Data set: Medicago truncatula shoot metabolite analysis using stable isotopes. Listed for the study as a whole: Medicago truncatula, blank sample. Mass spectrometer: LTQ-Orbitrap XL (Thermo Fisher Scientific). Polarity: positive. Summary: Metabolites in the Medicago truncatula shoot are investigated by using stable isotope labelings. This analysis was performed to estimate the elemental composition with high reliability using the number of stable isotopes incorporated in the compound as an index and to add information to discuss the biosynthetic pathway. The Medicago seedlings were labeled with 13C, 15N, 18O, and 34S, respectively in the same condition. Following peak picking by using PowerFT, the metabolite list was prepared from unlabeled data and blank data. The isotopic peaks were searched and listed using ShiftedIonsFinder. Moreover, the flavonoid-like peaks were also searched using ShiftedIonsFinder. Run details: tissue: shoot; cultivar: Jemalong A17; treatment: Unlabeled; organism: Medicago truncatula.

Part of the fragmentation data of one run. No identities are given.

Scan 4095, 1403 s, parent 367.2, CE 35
127.0 [8], 213.1 [4], 231.1 [71], 249.2 [9], 331.0 [40], 348.3 [15], 348.9 [100]

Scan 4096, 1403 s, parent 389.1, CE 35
303.3 [6], 345.2 [100]

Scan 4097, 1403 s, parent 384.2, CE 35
231.1 [14], 232.1 [18], 249.9 [5], 330.9 [7], 332.0 [26], 349.0 [30], 350.0 [62], 366.9 [54], 368.0 [100]

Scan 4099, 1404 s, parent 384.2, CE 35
231.1 [22], 249.2 [5], 331.0 [21], 348.3 [15], 349.0 [55], 366.9 [100]

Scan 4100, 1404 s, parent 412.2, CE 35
127.0 [13], 153.1 [7], 205.2 [4], 213.1 [15], 227.0 [7], 231.1 [100], 248.9 [15], 313.1 [10], 331.0 [46], 348.9 [69], 366.9 [51], 368.1 [12], 377.2 [5], 394.7 [5]

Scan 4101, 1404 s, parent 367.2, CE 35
127.1 [8], 213.1 [4], 231.1 [70], 249.1 [8], 331.0 [43], 348.3 [17], 348.9 [100]

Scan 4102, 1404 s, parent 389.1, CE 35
303.2 [6], 345.2 [100]

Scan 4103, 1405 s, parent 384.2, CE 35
231.1 [19], 232.1 [17], 248.9 [4], 250.0 [4], 331.0 [5], 332.0 [19], 348.9 [18], 349.9 [67], 366.4 [5], 367.1 [43], 368.0 [100]

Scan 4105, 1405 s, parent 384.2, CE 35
231.1 [23], 249.0 [5], 331.0 [18], 348.4 [9], 349.0 [57], 366.9 [100]

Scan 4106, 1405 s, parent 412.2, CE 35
127.0 [10], 153.1 [9], 205.2 [6], 213.0 [14], 227.0 [6], 231.1 [100], 248.9 [18], 313.4 [7], 330.9 [59], 348.9 [79], 367.0 [45], 368.3 [16], 377.1 [5], 393.8 [10], 395.0 [19]

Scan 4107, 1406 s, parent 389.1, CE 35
303.3 [6], 345.3 [100]

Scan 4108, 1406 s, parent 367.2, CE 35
127.0 [8], 231.1 [74], 249.0 [9], 331.0 [43], 348.3 [15], 349.0 [100]
